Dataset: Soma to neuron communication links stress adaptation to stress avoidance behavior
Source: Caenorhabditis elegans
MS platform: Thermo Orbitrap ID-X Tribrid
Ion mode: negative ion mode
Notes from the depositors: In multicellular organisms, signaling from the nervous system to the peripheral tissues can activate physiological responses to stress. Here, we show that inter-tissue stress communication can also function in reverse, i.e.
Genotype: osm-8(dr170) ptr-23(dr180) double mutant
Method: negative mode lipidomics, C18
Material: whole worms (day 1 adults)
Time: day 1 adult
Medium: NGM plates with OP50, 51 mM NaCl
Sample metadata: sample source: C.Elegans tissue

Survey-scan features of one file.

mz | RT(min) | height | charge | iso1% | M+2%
922.6527 | 16.14 | 1.9e5 | 1 | 48 | -
834.6213 | 16.14 | 1.6e5 | - | - | -
585.3281 | 16.14 | 1.3e5 | - | - | -
407.1918 | 16.14 | 1.2e5 | - | - | -
1433.1143 | 16.14 | 1.1e5 | 1 | 93 | -
814.5947 | 16.14 | 8.2e4 | - | - | -
349.1863 | 16.14 | 6.2e4 | - | - | -
437.2387 | 16.14 | 6.0e4 | - | - | -
551.3068 | 16.14 | 4.6e4 | - | - | -
796.5464 | 16.17 | 3.8e5 | 1 | 46 | -
639.5201 | 16.17 | 2.8e5 | 1 | 34 | -
727.5519 | 16.17 | 1.8e5 | - | - | -
537.4885 | 16.17 | 1.7e5 | - | - | -
943.6712 | 16.17 | 1.4e5 | 1 | 53 | -
577.3223 | 16.17 | 5.2e4 | - | - | -
836.5766 | 16.19 | 1.4e5 | 1 | 43 | -
427.1968 | 16.19 | 8.2e4 | - | - | -
654.4944 | 16.19 | 6.4e4 | - | - | -
763.5507 | 16.22 | 1.8e5 | - | - | -
677.4909 | 16.22 | 1.8e5 | - | - | -
898.6525 | 16.22 | 1.2e5 | 1 | 61 | -
686.5933 | 16.22 | 1.2e5 | - | - | -
981.7099 | 16.22 | 1.1e5 | - | - | -
340.2933 | 16.22 | 5.7e4 | - | - | -
447.1867 | 16.22 | 5.7e4 | - | - | -
627.4754 | 16.22 | 5.6e4 | - | - | -
485.2751 | 16.22 | 5.5e4 | - | - | -
257.2394 | 16.22 | 4.9e4 | - | - | -
782.5692 | 16.24 | 3.6e5 | 1 | 53 | -
811.5934 | 16.24 | 1.5e5 | - | - | -
687.5195 | 16.24 | 1.4e5 | - | - | -
822.5625 | 16.24 | 1.3e5 | 1 | 58 | -
365.2669 | 16.24 | 9.5e4 | - | - | -
267.1600 | 16.24 | 4.8e4 | - | - | -
852.5721 | 16.27 | 2.1e5 | 1 | 54 | -
305.1239 | 16.27 | 5.9e4 | - | - | -
766.5743 | 16.29 | 2.4e5 | 1 | 42 | -
816.6552 | 16.29 | 2.1e5 | - | - | -
949.6839 | 16.29 | 1.9e5 | - | - | -
975.6981 | 16.29 | 1.4e5 | - | - | -
441.2125 | 16.32 | 7.4e4 | - | - | -
330.1637 | 16.32 | 7.4e4 | - | - | -
315.2174 | 16.32 | 6.0e4 | - | - | -
678.5388 | 16.32 | 5.9e4 | - | - | -
589.2862 | 16.32 | 5.8e4 | - | - | -
295.1549 | 16.32 | 4.5e4 | - | - | -
321.1916 | 16.32 | 4.5e4 | - | - | -
704.5562 | 16.35 | 2.8e5 | - | - | -
842.6266 | 16.35 | 2.4e5 | 1 | 46 | -
491.4077 | 16.35 | 2.3e5 | - | - | -
805.5702 | 16.35 | 1.0e5 | - | - | -
427.2695 | 16.35 | 6.0e4 | - | - | -
730.5744 | 16.35 | 5.7e4 | - | - | -
517.2283 | 16.35 | 4.9e4 | - | - | -
808.5847 | 16.37 | 3.8e5 | 1 | 54 | -
417.2125 | 16.37 | 2.7e5 | - | - | -
695.5818 | 16.37 | 1.8e5 | 1 | 31 | -
473.2832 | 16.37 | 1.7e5 | 1 | 32 | -
626.5723 | 16.37 | 9.6e4 | - | - | -
421.2436 | 16.37 | 7.2e4 | - | - | -
383.2071 | 16.37 | 6.3e4 | - | - | -
507.2441 | 16.37 | 6.3e4 | - | - | -
314.0097 | 16.37 | 6.0e4 | - | - | -
559.3119 | 16.37 | 5.9e4 | - | - | -
420.2314 | 16.37 | 5.5e4 | - | - | -
280.2360 | 16.37 | 5.4e4 | - | - | -
427.3424 | 16.37 | 5.2e4 | - | - | -
393.1761 | 16.37 | 5.1e4 | - | - | -
906.5798 | 16.37 | 5.1e4 | - | - | -
483.3322 | 16.37 | 4.6e4 | - | - | -
397.2955 | 16.37 | 4.5e4 | - | - | -
415.3061 | 16.37 | 4.3e4 | - | - | -
595.5416 | 16.40 | 6.9e4 | - | - | -
591.3017 | 16.40 | 5.9e4 | - | - | -
323.1498 | 16.40 | 5.5e4 | - | - | -
462.2420 | 16.40 | 4.9e4 | - | - | -
509.2599 | 16.40 | 4.8e4 | - | - | -
759.6007 | 16.42 | 3.0e5 | 1 | 56 | -
1434.1267 | 16.42 | 2.7e5 | 1 | 93 | -
700.6087 | 16.42 | 1.9e5 | - | - | -
303.1810 | 16.42 | 1.2e5 | - | - | -
779.5541 | 16.42 | 8.9e4 | - | - | -
942.6395 | 16.42 | 8.7e4 | - | - | -
467.3736 | 16.42 | 5.4e4 | - | - | -
531.2442 | 16.42 | 5.3e4 | - | - | -
258.1062 | 16.42 | 5.2e4 | - | - | -
425.2903 | 16.42 | 5.0e4 | - | - | -
845.6737 | 16.45 | 1.6e5 | 1 | 58 | -
325.2746 | 16.45 | 5.7e4 | - | - | -
727.6084 | 16.47 | 3.5e5 | - | - | -
689.5353 | 16.47 | 1.8e5 | 1 | 45 | -
981.7106 | 16.47 | 1.6e5 | 1 | 69 | -
358.1948 | 16.50 | 5.5e4 | - | - | -
828.6553 | 16.52 | 3.4e5 | - | - | -
641.5469 | 16.52 | 2.2e5 | - | - | -
1472.1414 | 16.52 | 1.6e5 | - | - | -
892.5640 | 16.52 | 7.9e4 | - | - | -
445.2802 | 16.52 | 7.8e4 | - | - | -
341.1236 | 16.52 | 7.0e4 | - | - | -
694.5981 | 16.52 | 6.2e4 | - | - | -
429.2853 | 16.52 | 6.1e4 | - | - | -
388.2052 | 16.52 | 4.3e4 | - | - | -
1488.1370 | 16.55 | 2.1e5 | 1 | 98 | -
750.5858 | 16.55 | 1.6e5 | - | - | -
705.5597 | 16.55 | 1.0e5 | - | - | -
1485.1442 | 16.55 | 8.1e4 | - | - | -
559.3484 | 16.55 | 6.8e4 | - | - | -
561.3275 | 16.55 | 5.5e4 | - | - | -
416.2366 | 16.55 | 5.3e4 | - | - | -
452.1768 | 16.55 | 4.6e4 | - | - | -
702.5429 | 16.57 | 3.5e5 | - | - | -
754.6180 | 16.57 | 3.4e5 | 1 | 38 | -
730.5991 | 16.57 | 2.9e5 | - | - | -
654.5676 | 16.57 | 2.6e5 | - | - | -
647.5386 | 16.57 | 1.9e5 | - | - | -
768.6342 | 16.57 | 1.6e5 | - | - | -
535.3118 | 16.57 | 7.2e4 | - | - | -
519.3170 | 16.57 | 6.7e4 | - | - | -
683.1006 | 16.57 | 6.5e4 | - | - | -
332.1430 | 16.57 | 6.3e4 | - | - | -
413.2904 | 16.57 | 6.1e4 | - | - | -
325.3110 | 16.57 | 5.4e4 | - | - | -
447.1866 | 16.57 | 5.1e4 | - | - | -
392.2001 | 16.57 | 5.0e4 | - | - | -
446.2470 | 16.57 | 4.8e4 | - | - | -
485.3114 | 16.57 | 4.5e4 | - | - | -
768.5909 | 16.60 | 4.0e5 | 1 | 64 | -
731.6005 | 16.60 | 2.3e5 | - | - | -
1480.1071 | 16.60 | 2.1e5 | 1 | 130 | 60
791.5542 | 16.60 | 2.0e5 | 1 | 48 | -
728.5048 | 16.60 | 1.9e5 | - | - | -
844.6480 | 16.60 | 1.5e5 | - | - | -
848.6363 | 16.60 | 8.8e4 | - | - | -
531.3170 | 16.60 | 7.5e4 | - | - | -
549.3275 | 16.60 | 6.8e4 | - | - | -
507.2806 | 16.60 | 6.4e4 | - | - | -
443.3009 | 16.60 | 6.4e4 | - | - | -
367.2485 | 16.60 | 6.0e4 | - | - | -
469.3529 | 16.60 | 5.1e4 | - | - | -
353.3057 | 16.60 | 4.8e4 | - | - | -
295.2276 | 16.62 | 6.3e4 | - | - | -
397.2227 | 16.62 | 6.1e4 | - | - | -
423.3838 | 16.62 | 5.7e4 | - | - | -
462.2424 | 16.62 | 4.9e4 | - | - | -
589.3228 | 16.65 | 6.1e4 | - | - | -
577.3226 | 16.65 | 4.7e4 | - | - | -
389.1446 | 16.65 | 4.7e4 | - | - | -
786.6453 | 16.67 | 4.0e5 | - | - | -
800.6607 | 16.67 | 2.5e5 | - | - | -
423.4202 | 16.67 | 6.6e4 | - | - | -
591.3020 | 16.67 | 5.8e4 | - | - | -
385.1500 | 16.67 | 5.4e4 | - | - | -
273.1706 | 16.67 | 5.2e4 | - | - | -
531.2442 | 16.67 | 5.1e4 | - | - | -
808.5850 | 16.70 | 2.6e5 | 1 | 46 | -
927.6765 | 16.70 | 1.7e5 | - | - | -
732.5996 | 16.70 | 9.5e4 | - | - | -
337.2362 | 16.70 | 5.3e4 | - | - | -
878.6982 | 16.73 | 2.6e5 | 1 | 44 | -
626.5473 | 16.73 | 2.0e5 | - | - | -
639.5201 | 16.73 | 1.8e5 | 1 | 52 | -
664.5879 | 16.73 | 1.3e5 | 1 | 42 | -
465.2337 | 16.73 | 7.9e4 | - | - | -
270.2517 | 16.73 | 6.5e4 | - | - | -
437.2388 | 16.73 | 5.9e4 | - | - | -
305.1239 | 16.73 | 5.5e4 | - | - | -
907.7104 | 16.75 | 3.0e5 | 1 | 53 | -
840.5724 | 16.75 | 2.2e5 | - | - | -
393.2126 | 16.75 | 5.2e4 | - | - | -
258.1061 | 16.75 | 4.9e4 | - | - | -
573.3276 | 16.75 | 4.6e4 | - | - | -
519.3170 | 16.75 | 4.5e4 | - | - | -
325.2746 | 16.75 | 4.5e4 | - | - | -
292.1916 | 16.78 | 9.3e4 | - | - | -
473.2744 | 16.78 | 8.5e4 | - | - | -
1373.1696 | 16.78 | 8.4e4 | - | - | -
431.2645 | 16.78 | 8.3e4 | - | - | -
940.6691 | 16.78 | 8.2e4 | - | - | -
858.6228 | 16.78 | 7.9e4 | - | - | -
299.2589 | 16.78 | 6.6e4 | - | - | -
416.2365 | 16.78 | 6.5e4 | - | - | -
358.1948 | 16.78 | 5.5e4 | - | - | -
591.3383 | 16.78 | 5.0e4 | - | - | -
1490.1518 | 16.80 | 3.5e5 | 1 | 90 | 53
608.5620 | 16.80 | 3.2e5 | - | - | -
834.6216 | 16.80 | 2.6e5 | - | - | -
887.6816 | 16.80 | 1.9e5 | - | - | -
355.2122 | 16.80 | 7.9e4 | - | - | -
339.1445 | 16.80 | 7.6e4 | - | - | -
341.2693 | 16.80 | 7.1e4 | - | - | -
455.3374 | 16.80 | 6.3e4 | - | - | -
295.1185 | 16.80 | 6.2e4 | - | - | -
315.2175 | 16.80 | 6.1e4 | - | - | -
455.2282 | 16.80 | 6.0e4 | - | - | -
551.3070 | 16.80 | 6.0e4 | - | - | -
289.0927 | 16.80 | 5.8e4 | - | - | -
561.3275 | 16.80 | 5.3e4 | - | - | -
741.6242 | 16.80 | 5.2e4 | - | - | -
437.2023 | 16.80 | 4.8e4 | - | - | -
730.6087 | 16.83 | 3.0e5 | - | - | -
